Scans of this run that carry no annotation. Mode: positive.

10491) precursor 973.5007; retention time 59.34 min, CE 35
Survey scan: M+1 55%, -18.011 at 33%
strong (>30%): 613.0703 631.1835 649.1703 487.1714 419.4824
medium (5-30%): 613.6907 583.7060 706.7194 757.1870

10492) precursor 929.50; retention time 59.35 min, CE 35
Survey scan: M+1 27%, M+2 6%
strong (>30%): 893.7883 907.0775 513.4834 452.6628

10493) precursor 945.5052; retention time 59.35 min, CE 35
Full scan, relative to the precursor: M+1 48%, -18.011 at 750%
strong (>30%): 615.2625 457.2365 597.4977 439.4451 421.4321 633.4601
medium (5-30%): 523.0624 589.1251 764.9737 423.2582

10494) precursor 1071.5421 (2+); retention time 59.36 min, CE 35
strong (>30%): 1901.8485 1992.5221 1825.0402 1907.5795 1919.4948 1849.7689 1999.4723
medium (5-30%): 1986.9675 1995.3494 1927.4612

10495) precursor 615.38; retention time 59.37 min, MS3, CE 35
strong (>30%): 597.2772 579.4948 439.3083
medium (5-30%): 569.3893 487.0784 351.0608 379.3347 421.4388 245.2416 193.0968

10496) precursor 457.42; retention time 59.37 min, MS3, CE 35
strong (>30%): 439.5136 421.4929
medium (5-30%): 411.3239 261.0827 205.1719 427.3375 403.6903 216.9554 235.2126 147.2991

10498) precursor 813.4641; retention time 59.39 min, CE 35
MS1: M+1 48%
strong (>30%): 615.3887 457.3957 439.3293 597.3242
medium (5-30%): 421.4473 633.0291 456.6706 579.4516 438.6896
weak (<5%): 381.2967

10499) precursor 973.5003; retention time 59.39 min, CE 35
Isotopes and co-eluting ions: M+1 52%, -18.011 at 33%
strong (>30%): 957.6252 437.3576 613.3266 939.1786 953.3518 577.3986
medium (5-30%): 933.9465 357.8521 455.3097 635.8930

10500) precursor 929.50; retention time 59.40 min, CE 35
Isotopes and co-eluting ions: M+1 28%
strong (>30%): 550.1179 893.5569
medium (5-30%): 444.9906 283.3844

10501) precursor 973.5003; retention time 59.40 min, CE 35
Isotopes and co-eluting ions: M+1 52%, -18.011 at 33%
strong (>30%): 930.4490 450.3011 915.1390 595.0618 812.2272 810.4521
medium (5-30%): 914.0458 455.3853

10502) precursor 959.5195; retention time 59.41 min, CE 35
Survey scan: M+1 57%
strong (>30%): 629.2877 797.4662 580.9075 882.5021 633.2659 599.5948 405.4266 746.9163 632.6010 413.0383

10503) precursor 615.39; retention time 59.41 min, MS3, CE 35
strong (>30%): 597.4444 579.3272
medium (5-30%): 379.2855 365.4067 351.1542 457.3856 439.2025 517.4036 201.1485 485.5381

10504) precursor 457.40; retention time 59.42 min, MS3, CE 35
strong (>30%): 439.4023 421.3393
medium (5-30%): 381.1894 211.2704 403.5714 275.1542 379.2752 205.1330 133.9929 297.4435

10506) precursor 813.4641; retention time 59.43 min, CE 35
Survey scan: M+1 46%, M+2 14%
strong (>30%): 615.2629 457.3652 439.4390
medium (5-30%): 597.3688 421.3287 633.0371 579.3641
weak (<5%): 438.8206 365.2250 795.3898

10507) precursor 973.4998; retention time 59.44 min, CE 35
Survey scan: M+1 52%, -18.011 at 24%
strong (>30%): 614.2963 827.6185 456.4602 438.1293 797.8873 293.2372 566.7538
medium (5-30%): 455.2679 521.2010 611.7036

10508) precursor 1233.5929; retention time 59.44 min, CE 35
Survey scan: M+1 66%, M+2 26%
strong (>30%): 844.5310 1161.1104 1190.3762 1189.1685 492.4299 958.6536 1211.3016 557.8168
medium (5-30%): 1188.2111 1029.5487

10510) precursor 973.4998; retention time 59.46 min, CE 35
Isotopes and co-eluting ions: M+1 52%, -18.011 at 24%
strong (>30%): 845.5213 614.4171 509.1705 943.3327 915.4150 488.4962 956.5159 402.9884 439.3193 330.6515

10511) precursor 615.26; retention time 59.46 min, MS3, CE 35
strong (>30%): 597.4429 421.4052 351.1770 579.3996 419.1317
medium (5-30%): 263.0357 439.4558 400.8583 367.3298 243.0973

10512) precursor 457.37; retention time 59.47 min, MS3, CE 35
strong (>30%): 439.4085 421.3830
medium (5-30%): 261.3760 203.1247 408.8718 411.3997 245.3745 212.8880 271.4420 253.1149

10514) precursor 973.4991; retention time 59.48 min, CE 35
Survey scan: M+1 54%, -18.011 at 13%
strong (>30%): 949.6860 927.5928 612.9404 957.1094 930.7200 852.2335 811.0226
medium (5-30%): 893.7770 820.8028 931.7264

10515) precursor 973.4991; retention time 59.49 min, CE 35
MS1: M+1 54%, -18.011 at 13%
strong (>30%): 920.4855 813.6563 630.8696 646.1000 599.2441 597.4260 812.8982 590.4922
medium (5-30%): 776.9748 320.8443

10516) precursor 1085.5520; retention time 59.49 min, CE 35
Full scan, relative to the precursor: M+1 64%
strong (>30%): 446.5154

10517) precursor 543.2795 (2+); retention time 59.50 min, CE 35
strong (>30%): 462.0883
medium (5-30%): 275.0941 372.0486 779.1695 470.1121 453.0588
weak (<5%): 525.4327 923.2405 632.9111 729.2347

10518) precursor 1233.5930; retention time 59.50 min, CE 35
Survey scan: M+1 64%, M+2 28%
strong (>30%): 1104.1235 1202.9480

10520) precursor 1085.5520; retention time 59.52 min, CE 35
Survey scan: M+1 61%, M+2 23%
strong (>30%): 810.4325 465.5643 1039.6023
medium (5-30%): 950.3511 439.3527 821.1321

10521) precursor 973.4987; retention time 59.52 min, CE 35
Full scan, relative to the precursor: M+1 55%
strong (>30%): 442.0786 781.5775 759.3912 607.8752 454.9083 622.4485 606.8021
medium (5-30%): 917.2119 567.1871 633.2916

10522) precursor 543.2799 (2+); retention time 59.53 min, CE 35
strong (>30%): 462.1653
medium (5-30%): 372.2551 453.0824 371.5067 364.9655 779.2409 381.0182 525.3626 283.9856 729.4080

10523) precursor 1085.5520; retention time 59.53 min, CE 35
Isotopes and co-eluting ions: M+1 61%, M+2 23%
strong (>30%): 927.8901 588.6976 1002.9501
medium (5-30%): 850.2416 582.9406

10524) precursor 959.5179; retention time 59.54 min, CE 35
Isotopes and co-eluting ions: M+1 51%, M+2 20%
strong (>30%): 441.4009 899.8959 616.9916 650.1351 503.3918 895.2692 599.2449 813.2020 797.5492 615.4025

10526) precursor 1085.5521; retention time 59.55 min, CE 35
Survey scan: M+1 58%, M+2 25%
strong (>30%): 954.6770 972.8485 459.1027 1057.4784 701.5682

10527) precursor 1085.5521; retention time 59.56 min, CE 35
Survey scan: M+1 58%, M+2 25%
strong (>30%): 1062.2369 788.3042 999.8367 954.3008 1042.6348

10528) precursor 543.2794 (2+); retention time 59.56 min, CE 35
strong (>30%): 462.0385
medium (5-30%): 372.2172 284.0280 364.9240 469.9720 779.0525 729.2678 291.6476 356.1279 525.5677

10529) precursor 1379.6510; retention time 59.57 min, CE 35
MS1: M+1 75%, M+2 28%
strong (>30%): 1360.5747 384.9091 809.0721

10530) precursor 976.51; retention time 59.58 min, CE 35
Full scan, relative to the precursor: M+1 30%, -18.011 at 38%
strong (>30%): 932.5434 940.2380 440.4645 439.0151 545.2758
medium (5-30%): 421.4700 548.5217 634.5162 846.6807

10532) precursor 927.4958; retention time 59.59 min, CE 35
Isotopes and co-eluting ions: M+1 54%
strong (>30%): 880.3015 599.3035 403.4027 909.3738 765.4456 883.4189 723.3961 457.6529

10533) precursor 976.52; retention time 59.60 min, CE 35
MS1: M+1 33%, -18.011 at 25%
strong (>30%): 457.4797 813.9189 715.0378 632.9876 615.6385 812.4855 634.3845 421.1051 438.9348
medium (5-30%): 351.8153

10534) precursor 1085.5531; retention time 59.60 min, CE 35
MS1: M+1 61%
strong (>30%): 1011.5719 501.2042 655.2905 567.4022 1049.0059 770.3013 923.3444 599.4402
medium (5-30%): 452.2674 922.1014

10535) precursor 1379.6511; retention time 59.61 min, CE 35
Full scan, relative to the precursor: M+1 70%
strong (>30%): 744.1169 554.4308

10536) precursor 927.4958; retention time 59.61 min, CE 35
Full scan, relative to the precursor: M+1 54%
strong (>30%): 554.2787 866.7023 626.5190 655.4336 599.5393 603.9924 892.1706
medium (5-30%): 532.3117 868.1036 890.6055

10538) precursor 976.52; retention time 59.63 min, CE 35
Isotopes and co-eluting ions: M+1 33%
strong (>30%): 614.9888 633.1081 615.7767 814.1386 457.2623 488.4562
medium (5-30%): 651.9775 634.1349 616.6385 439.3168

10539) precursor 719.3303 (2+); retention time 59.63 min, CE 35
strong (>30%): 582.3576 561.2797 589.2475 639.2712 643.6003 701.6038 671.4164
medium (5-30%): 289.0386 257.0742 549.1602

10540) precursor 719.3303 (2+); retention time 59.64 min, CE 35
strong (>30%): 672.6984 454.5945 535.1017
medium (5-30%): 1230.9193 649.6231

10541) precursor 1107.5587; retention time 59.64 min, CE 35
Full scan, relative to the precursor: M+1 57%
strong (>30%): 691.4006

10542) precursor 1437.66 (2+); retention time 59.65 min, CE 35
strong (>30%): 1930.1200 1854.2184 1764.0804 1954.5194 1977.0398 1953.6100 1890.6307
medium (5-30%): 1939.5326 1998.6106 1896.7932

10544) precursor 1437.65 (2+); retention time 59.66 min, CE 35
strong (>30%): 1965.7865 1970.0242 1928.4020 1918.6921 1956.1594 1931.2062
medium (5-30%): 1968.9202 1958.9550 1964.4543 1989.0966

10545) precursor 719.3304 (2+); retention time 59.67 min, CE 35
strong (>30%): 616.5605 691.2585 547.1976 595.4134 446.4906 1074.4475 401.5503 580.3332
medium (5-30%): 838.6844 701.3869

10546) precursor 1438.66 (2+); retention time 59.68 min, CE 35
strong (>30%): 1963.5858 1992.3065 1952.6510 1954.1664
medium (5-30%): 1962.3126 1797.8610 1974.5090 1941.3958 1947.2787 1949.5945

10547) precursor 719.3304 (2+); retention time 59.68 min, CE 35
strong (>30%): 1002.3140 1023.6894 1204.4624 806.7929 809.2697 702.4672 504.5829 628.9985 623.2353 619.1981

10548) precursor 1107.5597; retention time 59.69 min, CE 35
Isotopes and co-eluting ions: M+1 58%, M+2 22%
strong (>30%): 982.4764 598.0306
medium (5-30%): 614.2712

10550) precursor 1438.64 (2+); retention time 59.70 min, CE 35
strong (>30%): 1933.7247 1827.6898 1991.1907 1953.8781 1924.2848
medium (5-30%): 1992.8630 1943.7614 1911.6854 1986.3942 1965.6013

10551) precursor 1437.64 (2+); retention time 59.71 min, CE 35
strong (>30%): 1991.7653 1990.8396
medium (5-30%): 1967.4679 1997.5955 1942.4465 1982.0699 1941.4012 1986.2606 1903.2369
weak (<5%): 1935.6002

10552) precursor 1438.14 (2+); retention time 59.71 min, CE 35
strong (>30%): 1966.6780 1995.1604 1997.8292 1894.5536 1914.6024
medium (5-30%): 1981.1869 1997.1960 1959.0629
weak (<5%): 1960.4247 1974.5989

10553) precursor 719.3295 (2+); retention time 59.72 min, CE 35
strong (>30%): 507.1932 418.3585 687.4586 313.1057 774.0954 1115.1936

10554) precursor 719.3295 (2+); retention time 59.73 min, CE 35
strong (>30%): 621.3793 578.4621 555.2034 927.2369 701.3837

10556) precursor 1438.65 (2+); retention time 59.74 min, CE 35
strong (>30%): 1962.1570 1985.7438 1981.7299 1992.9767
medium (5-30%): 1880.0344 1894.9758 1971.4197 1968.1527 1923.7019 1915.5714

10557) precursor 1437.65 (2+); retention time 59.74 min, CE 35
strong (>30%): 1920.0814 1969.7162 1999.8588 1947.8241
medium (5-30%): 1814.0743 1979.4354 1942.4581 1958.7196 1944.7345 1914.9645

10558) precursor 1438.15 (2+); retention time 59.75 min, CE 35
strong (>30%): 1969.2760 1967.7820
medium (5-30%): 1910.6360 1922.5945 1947.8685 1956.1827 1997.0461 1904.4135 1903.4161 1879.0809

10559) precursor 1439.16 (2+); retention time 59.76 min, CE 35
strong (>30%): 1995.4786 1929.8651 1948.4030 1698.2051 1985.1591
medium (5-30%): 1978.6493 1998.0568 1982.2229 1958.6901 1993.6991

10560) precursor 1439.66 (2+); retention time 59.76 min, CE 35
strong (>30%): 1979.4622 1924.6882
medium (5-30%): 1936.7103 1955.9879 1935.6920 1991.6028 1967.2317 1972.0668 1830.9041 1982.8192

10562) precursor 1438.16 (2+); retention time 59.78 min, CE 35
strong (>30%): 1995.9808 1975.4169 1977.1127 1966.4440 1984.2484
medium (5-30%): 1899.1746 1953.2664 1973.4246 1997.0006 1977.9943

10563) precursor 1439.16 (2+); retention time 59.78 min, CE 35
strong (>30%): 1944.4402
medium (5-30%): 1935.7081 1910.2936 1918.5365 1990.6156 1849.5922 1873.3241 1916.7267 1972.3822 1986.6342

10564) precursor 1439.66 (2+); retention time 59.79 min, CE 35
strong (>30%): 1992.2286 1765.4045
medium (5-30%): 1972.7350 1954.3593 1973.5778 1947.1373 1913.5775 1847.9845 1962.5441 1981.1039

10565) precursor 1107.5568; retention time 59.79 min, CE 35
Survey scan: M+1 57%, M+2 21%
strong (>30%): 977.0947 913.8076 535.4871 1089.2600
medium (5-30%): 437.9396 774.8824

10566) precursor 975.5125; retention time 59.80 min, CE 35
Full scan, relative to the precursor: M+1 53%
strong (>30%): 616.4423 813.3892 814.9891 489.4965 842.0911
medium (5-30%): 634.2922 598.2265 694.2907

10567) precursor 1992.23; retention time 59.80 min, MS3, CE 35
strong (>30%): 1948.8113
medium (5-30%): 1921.7485 1962.2261 1984.7515 1935.6682 1978.7590 1989.2251 1886.3411 1990.4707 1877.2185

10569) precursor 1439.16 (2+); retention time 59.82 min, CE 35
strong (>30%): 1930.9246 1999.1744 1929.3402 1986.9099 1931.5828 1925.1395
medium (5-30%): 1897.5022 1988.8932 1956.0165 1859.3733

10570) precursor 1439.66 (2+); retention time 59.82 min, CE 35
strong (>30%): 1987.6088 1883.4617
medium (5-30%): 1886.6731 1953.8883 1945.0980 1970.4309 1899.4216 1926.1346 1950.9729 1936.1697

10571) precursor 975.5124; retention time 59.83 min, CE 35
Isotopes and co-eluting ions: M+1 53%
strong (>30%): 421.7418 440.2418 813.2153 877.4959 467.8584 615.4520 616.3600 457.2214
medium (5-30%): 889.4725 635.3618

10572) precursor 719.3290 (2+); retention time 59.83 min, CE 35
strong (>30%): 420.7158 367.2567 320.3936 869.8802 1176.7891 196.8748 811.4600 923.2593
medium (5-30%): 535.4035

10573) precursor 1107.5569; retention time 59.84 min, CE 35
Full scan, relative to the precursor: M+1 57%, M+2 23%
strong (>30%): 422.5080 578.9849 794.7543 386.0681 615.2480 1086.3862

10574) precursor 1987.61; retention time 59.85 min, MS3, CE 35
strong (>30%): 1978.8533 1945.4978
medium (5-30%): 1911.7859 1976.4666 1968.2371 1972.7812 1893.7749 1929.1682 1926.7991 1981.8884

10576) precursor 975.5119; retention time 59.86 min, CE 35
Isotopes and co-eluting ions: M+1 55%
strong (>30%): 615.3227 813.3160 885.3237 457.3393
medium (5-30%): 795.4127 782.7985 632.9999 411.4478 920.9366 651.4440

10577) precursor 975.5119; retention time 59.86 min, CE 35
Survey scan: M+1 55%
strong (>30%): 815.5558 616.2899
medium (5-30%): 602.4030 653.3500 617.5798 457.1558

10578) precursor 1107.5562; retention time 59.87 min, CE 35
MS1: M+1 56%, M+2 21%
strong (>30%): 1000.9626 547.0740 1049.6793 457.3826 1052.6243 439.1700 1002.7891 472.5366
medium (5-30%): 492.7439

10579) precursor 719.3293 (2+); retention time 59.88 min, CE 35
strong (>30%): 616.6193 469.1876

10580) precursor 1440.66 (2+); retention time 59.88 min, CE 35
strong (>30%): 1995.0131
medium (5-30%): 1939.2338 1945.3339 1972.2595 1985.3563 1962.6720
weak (<5%): 1965.7281 1944.2853 1982.7750

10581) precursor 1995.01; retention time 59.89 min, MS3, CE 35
strong (>30%): 1955.4539
medium (5-30%): 1947.0957
weak (<5%): 1889.7065 1967.4177 1993.3059 1991.2664 1779.1184 1983.0032 1917.2681 1981.8206

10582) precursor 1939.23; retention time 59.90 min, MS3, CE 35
strong (>30%): 1857.9988 1918.5859 1921.2690 1929.0295 1894.1084
medium (5-30%): 1909.1033 1474.1428 1896.4524 1874.9355 1866.8430

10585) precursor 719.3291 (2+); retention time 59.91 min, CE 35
strong (>30%): 579.5482 614.7092
medium (5-30%): 1055.3531

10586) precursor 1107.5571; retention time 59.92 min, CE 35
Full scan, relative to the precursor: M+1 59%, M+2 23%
strong (>30%): 995.1588 1026.2343 953.4822 1003.3783 438.8867 715.6765 1090.2177 542.5215
medium (5-30%): 699.7274

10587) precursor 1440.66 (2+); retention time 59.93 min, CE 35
strong (>30%): 1966.3098
medium (5-30%): 1993.5359 1997.6531 1989.1765
weak (<5%): 1917.7650 1914.9069 1916.8562 1961.4496 1980.9528

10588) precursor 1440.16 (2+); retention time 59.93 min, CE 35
strong (>30%): 1943.9542 1999.1091 1978.9462 1967.5936
medium (5-30%): 1992.3699 1980.0901 1973.2767 1977.1613 1957.6095 1931.3025

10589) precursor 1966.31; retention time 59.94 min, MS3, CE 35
strong (>30%): 1922.4724
medium (5-30%): 1920.3250 1880.8875 1956.6562
weak (<5%): 1964.3230 1932.7737

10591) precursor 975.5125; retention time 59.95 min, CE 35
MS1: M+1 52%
strong (>30%): 615.4756 439.4235 597.4731 457.0692
medium (5-30%): 778.5959 421.1716 379.3681 421.7881 555.5161 651.1220

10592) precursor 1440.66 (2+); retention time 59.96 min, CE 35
strong (>30%): 1995.3748
medium (5-30%): 1987.2721 1855.6605 1852.3801 1963.3185 1909.1825
weak (<5%): 1973.7351 1998.5359 1996.9382 1928.4138

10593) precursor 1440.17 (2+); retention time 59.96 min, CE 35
strong (>30%): 1961.0748 1929.7877 1962.3683
medium (5-30%): 1933.7660 1944.0375
weak (<5%): 1963.3881 1991.2302 1974.4156 1936.1813 1890.7145

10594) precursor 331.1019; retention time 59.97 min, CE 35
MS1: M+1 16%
strong (>30%): 168.8846 210.8563
medium (5-30%): 109.0133
weak (<5%): 228.8542

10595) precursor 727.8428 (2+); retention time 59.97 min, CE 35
strong (>30%): 718.9725 676.9153 587.2612 709.7428 855.6284 1112.6384 707.4424
medium (5-30%): 626.2275 611.3185 461.4299

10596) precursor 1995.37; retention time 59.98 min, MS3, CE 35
strong (>30%): 1888.2649
medium (5-30%): 1975.3323 1955.5037 1979.9851 1963.5029 1954.2634
weak (<5%): 1982.1433 1985.9595 1978.9043

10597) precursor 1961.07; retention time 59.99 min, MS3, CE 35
strong (>30%): 1950.9753 1956.0593
medium (5-30%): 1958.0916 1942.3254 1857.1663
weak (<5%): 1861.0596 1434.3398 1926.0359

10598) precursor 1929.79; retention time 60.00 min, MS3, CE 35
strong (>30%): 1905.9072 1911.0081 1862.5222
medium (5-30%): 1918.8188 610.6343 1882.6665 1890.2212 1771.0410
weak (<5%): 1922.5015 1844.8855

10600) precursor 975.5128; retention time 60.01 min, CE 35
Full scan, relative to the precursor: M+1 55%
strong (>30%): 615.1534 813.2357 632.8913 439.4258 597.5441 457.2877
medium (5-30%): 615.8807 458.3894 795.3226 482.5192

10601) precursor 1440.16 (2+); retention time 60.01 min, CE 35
strong (>30%): 1965.3458 1856.6425
medium (5-30%): 1933.7714 1931.7819 1873.5343 1924.4979 1882.6062 1971.6482 1993.7000 1960.2264

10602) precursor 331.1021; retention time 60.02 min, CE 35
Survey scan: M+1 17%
strong (>30%): 168.9027 210.8716
medium (5-30%): 108.9728 270.9159 313.1463 126.8296 295.3250 228.9302
weak (<5%): 144.8445 205.1857

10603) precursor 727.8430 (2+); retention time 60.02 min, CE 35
strong (>30%): 415.3321 917.4150

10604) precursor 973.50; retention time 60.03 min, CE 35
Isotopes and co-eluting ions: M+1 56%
strong (>30%): 381.4297 437.2549 535.2174 595.4444
medium (5-30%): 631.2424 613.4810 455.4358 661.6191 435.7337

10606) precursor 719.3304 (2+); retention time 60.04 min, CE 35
strong (>30%): 424.9039 665.5634 663.2014 430.8874 701.2648 523.4447

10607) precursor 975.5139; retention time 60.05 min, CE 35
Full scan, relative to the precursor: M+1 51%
strong (>30%): 616.2888 488.3585 729.4304 422.4534 634.0267 795.9761 814.0621 458.3600
medium (5-30%): 725.8358 350.9664

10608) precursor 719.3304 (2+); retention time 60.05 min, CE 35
strong (>30%): 347.5278 617.6718 658.8042 593.0254 1135.9121
medium (5-30%): 208.0083 1405.9974

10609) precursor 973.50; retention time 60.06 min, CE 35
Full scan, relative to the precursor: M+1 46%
strong (>30%): 317.1612

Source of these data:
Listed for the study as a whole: food metagenome, blank sample
MS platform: LTQ-FT (Thermo Fisher Scientific)
This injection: food: Tofu; organism: food metagenome
Data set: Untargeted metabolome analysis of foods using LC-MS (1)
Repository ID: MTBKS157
